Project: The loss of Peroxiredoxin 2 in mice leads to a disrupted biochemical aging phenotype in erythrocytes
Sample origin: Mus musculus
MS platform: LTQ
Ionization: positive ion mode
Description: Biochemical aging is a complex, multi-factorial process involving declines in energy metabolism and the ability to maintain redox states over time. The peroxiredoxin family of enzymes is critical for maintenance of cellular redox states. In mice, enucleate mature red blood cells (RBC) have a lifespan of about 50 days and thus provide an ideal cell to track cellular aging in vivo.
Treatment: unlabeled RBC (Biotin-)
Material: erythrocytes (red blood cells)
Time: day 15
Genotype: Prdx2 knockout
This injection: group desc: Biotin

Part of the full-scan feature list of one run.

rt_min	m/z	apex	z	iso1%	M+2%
5.64	461.4	1.1e6	1	28	7
5.64	898.4	2.3e5	1	26	11
5.64	498.0	2.1e5	1	38	8
5.65	764.3	9.5e4	1	55	-
5.65	394.5	1.7e5	-	-	-
5.67	752.5	1.2e5	-	-	-
5.67	330.1	1.6e5	1	33	-
5.68	419.1	1.7e5	1	37	-
5.69	837.5	1.1e5	1	75	-
5.69	417.4	1.0e5	-	-	-
5.69	832.5	8.0e4	-	-	-
5.69	356.2	7.3e4	1	32	-
5.70	754.5	2.6e5	1	70	-
5.70	418.4	8.3e4	-	-	-
5.70	732.5	1.4e5	-	-	-
5.71	470.2	1.8e6	1	24	6
5.71	475.4	3.6e5	1	31	8
5.72	782.5	1.9e6	1	51	13
5.72	760.5	1.4e6	1	41	12
5.72	794.4	2.1e5	1	48	-
5.73	790.3	4.2e5	1	56	20
5.73	524.4	1.4e5	1	36	-
5.73	546.3	1.2e5	-	-	-
5.74	548.1	3.0e5	1	37	6
5.74	547.5	1.1e5	-	-	-
5.74	563.3	2.5e5	1	41	10
5.76	804.5	2.9e5	1	61	-
5.77	440.1	2.1e5	1	37	-
5.77	839.6	1.2e5	1	78	24
5.78	370.1	1.5e5	1	26	-
5.80	484.1	1.7e6	1	29	6
5.80	489.4	1.9e5	1	33	-
5.81	740.3	3.4e5	1	48	12
5.82	868.6	9.4e4	1	42	-
5.84	370.1	3.5e5	1	23	-
5.84	101.2	8.3e4	-	-	-
5.85	810.5	9.7e5	1	52	18
5.86	786.5	8.1e4	1	49	-
5.87	832.5	7.0e5	1	55	16
5.87	809.7	2.9e5	-	-	-
5.87	808.5	2.7e5	-	-	-
5.87	830.5	1.6e5	-	-	-
5.87	454.0	8.7e4	1	28	-
5.87	768.3	2.6e5	1	42	16
5.89	797.6	1.9e6	1	48	10
5.89	498.2	2.3e5	1	37	6
5.89	406.2	1.4e5	-	-	-
5.89	394.5	1.2e5	-	-	-
5.89	449.3	1.1e5	-	-	-
5.90	391.1	2.9e6	1	26	4
5.90	797.0	2.0e6	-	-	-
5.90	803.0	6.9e5	1	52	10
5.90	450.0	4.9e5	1	35	6
5.90	407.7	3.3e5	1	18	-
5.90	413.3	3.3e5	1	27	7
5.90	406.9	2.2e5	-	-	-
5.90	800.9	1.2e5	-	-	-
5.90	802.0	1.0e5	-	-	-
5.92	766.3	6.9e5	1	50	-
5.92	388.0	1.2e5	1	21	-
5.95	758.5	1.8e6	1	44	13
5.95	780.5	2.9e5	1	43	-
5.98	338.3	8.5e4	-	-	-
5.98	384.1	8.1e4	-	-	-
5.99	454.0	9.3e5	-	-	-
5.99	701.4	1.1e5	1	72	21
5.99	407.7	1.0e5	-	-	-
6.00	762.5	1.4e6	1	41	13
6.00	408.5	2.6e5	-	-	-
6.00	826.4	2.5e5	-	-	-
6.00	794.5	1.2e5	1	44	-
6.00	856.2	9.7e4	1	46	-
6.00	495.7	9.3e4	1	21	-
6.00	623.2	9.1e4	1	56	-
6.00	796.4	8.6e4	1	63	-
6.00	836.4	8.5e4	-	-	-
6.00	395.1	2.8e7	1	26	4
6.00	811.0	9.6e6	1	52	12
6.00	411.7	3.6e6	1	17	3
6.00	410.2	1.1e6	-	-	-
6.00	802.7	7.1e5	-	-	-
6.00	825.9	2.0e5	-	-	-
6.00	620.4	7.2e4	-	-	-
6.01	805.2	4.1e7	-	-	-
6.01	806.9	8.4e6	1	35	-
6.01	411.2	4.7e6	-	-	-
6.01	810.2	3.0e6	-	-	-
6.01	803.3	1.2e6	-	-	-
6.01	748.4	2.8e5	1	42	13
6.01	826.8	2.6e5	1	51	-
6.01	743.7	1.0e5	-	-	-
6.01	792.4	9.1e4	1	54	-
6.01	815.4	8.8e4	1	71	-
6.02	786.5	1.4e6	1	52	-
6.02	784.5	4.4e5	-	-	-
6.02	409.3	4.3e5	-	-	-
6.02	785.6	4.2e5	-	-	-
6.02	801.6	2.8e5	-	-	-
6.02	453.3	1.7e5	-	-	-
6.02	417.3	7.7e5	1	32	-
6.02	426.1	9.5e4	1	34	-
6.02	800.5	8.4e4	-	-	-
6.03	455.0	2.4e5	-	-	-
6.04	809.6	1.5e5	-	-	-
6.04	512.2	9.8e4	1	29	-
6.05	808.5	1.5e5	-	-	-
6.06	742.3	1.5e5	1	46	-
6.08	810.6	1.3e5	1	70	-
6.08	161.0	1.1e5	1	13	-
6.10	409.1	5.4e5	-	-	-
6.10	359.3	1.3e5	-	-	-
6.10	819.3	1.2e5	1	52	-
6.11	408.4	9.8e4	-	-	-
6.11	819.7	8.2e4	1	74	-
6.11	102.2	2.5e5	1	11	12
6.13	198.8	2.9e5	-	-	-
6.13	208.7	1.5e5	-	-	-
6.13	176.1	8.7e4	-	-	-
6.13	174.9	3.6e5	-	-	-
6.14	788.5	3.6e5	1	55	20
6.15	204.7	3.1e5	-	-	-
6.15	177.0	2.3e5	-	-	-
6.15	172.9	5.9e5	-	-	-
6.15	483.9	1.9e5	1	33	-
6.15	328.7	8.0e4	-	-	-
6.16	206.0	1.2e5	-	-	-
6.18	391.1	1.8e5	-	-	-
6.18	101.2	1.1e5	-	-	-
6.18	204.1	9.8e4	-	-	-
6.19	180.8	8.9e5	-	-	-
6.19	355.2	1.7e5	-	-	-
6.19	200.9	1.2e5	-	-	-
6.19	407.4	9.2e4	-	-	-
6.20	148.9	4.8e5	-	-	-
6.20	784.5	2.4e5	1	56	-
6.20	401.4	1.5e5	1	28	-
6.20	307.0	7.7e4	-	-	-
6.21	394.5	1.8e5	-	-	-
6.21	338.4	8.0e4	1	33	-
6.21	724.3	9.1e4	1	55	-
6.21	302.6	8.6e4	-	-	-
6.21	666.2	8.3e4	1	44	14
6.23	186.9	8.7e4	-	-	-
6.23	180.1	2.5e5	-	-	-
6.23	857.9	1.0e5	-	-	-
6.24	423.0	4.2e5	1	25	11
6.24	194.8	2.3e5	-	-	-
6.24	830.5	1.4e5	1	52	-
6.24	857.2	1.0e5	-	-	-
6.25	419.0	2.0e6	1	24	5
6.25	435.6	3.4e5	1	25	-
6.25	829.0	1.9e5	-	-	-
6.25	858.9	1.1e5	1	62	-
6.25	856.0	8.1e4	-	-	-
6.25	436.9	7.7e4	-	-	-
6.25	853.4	6.9e5	1	31	10
6.25	433.2	9.6e4	-	-	-
6.25	825.4	7.9e4	1	75	-
6.26	435.0	4.8e5	-	-	-
6.26	441.3	9.7e4	1	40	18
6.26	155.1	8.1e4	-	-	-
6.27	829.6	2.6e5	-	-	-
6.27	764.3	2.0e5	1	47	-
6.28	196.9	2.0e5	-	-	-
6.28	855.1	9.5e4	-	-	-
6.28	163.1	7.9e4	-	-	-
6.28	164.9	3.6e5	-	-	-
6.28	167.0	1.3e5	-	-	-
6.29	166.1	8.2e4	-	-	-
6.29	174.2	7.9e4	-	-	-
6.30	206.7	1.5e5	-	-	-
6.30	203.1	8.1e4	-	-	-
6.31	229.1	7.4e4	-	-	-
6.33	394.5	2.9e5	-	-	-
6.33	246.1	1.1e5	-	-	-
6.33	172.1	7.2e4	-	-	-
6.35	324.3	2.6e5	1	24	-
6.35	198.0	2.1e5	-	-	-
6.35	336.8	1.2e5	-	-	-
6.35	130.2	1.2e5	-	-	-
6.35	147.1	8.2e4	-	-	-
6.35	185.1	8.2e4	-	-	-
6.36	411.4	2.1e5	-	-	-
6.36	135.2	1.7e5	-	-	-
6.36	169.1	1.0e5	-	-	-
6.39	151.1	2.3e5	-	-	-
6.40	195.8	7.1e5	-	-	-
6.40	164.0	1.5e5	-	-	-
6.40	168.1	7.6e4	-	-	-
6.41	152.1	9.8e4	-	-	-
6.41	150.1	9.0e4	-	-	-
6.42	182.1	1.1e5	-	-	-
6.45	394.4	1.2e5	-	-	-
6.47	195.2	1.1e5	-	-	-
6.47	369.3	7.3e4	-	-	-
6.57	209.8	1.1e5	-	-	-
6.97	148.1	9.0e4	-	-	-
7.01	148.1	9.6e4	-	-	-
7.21	148.1	1.0e5	-	-	-
7.45	148.1	7.9e4	-	-	-
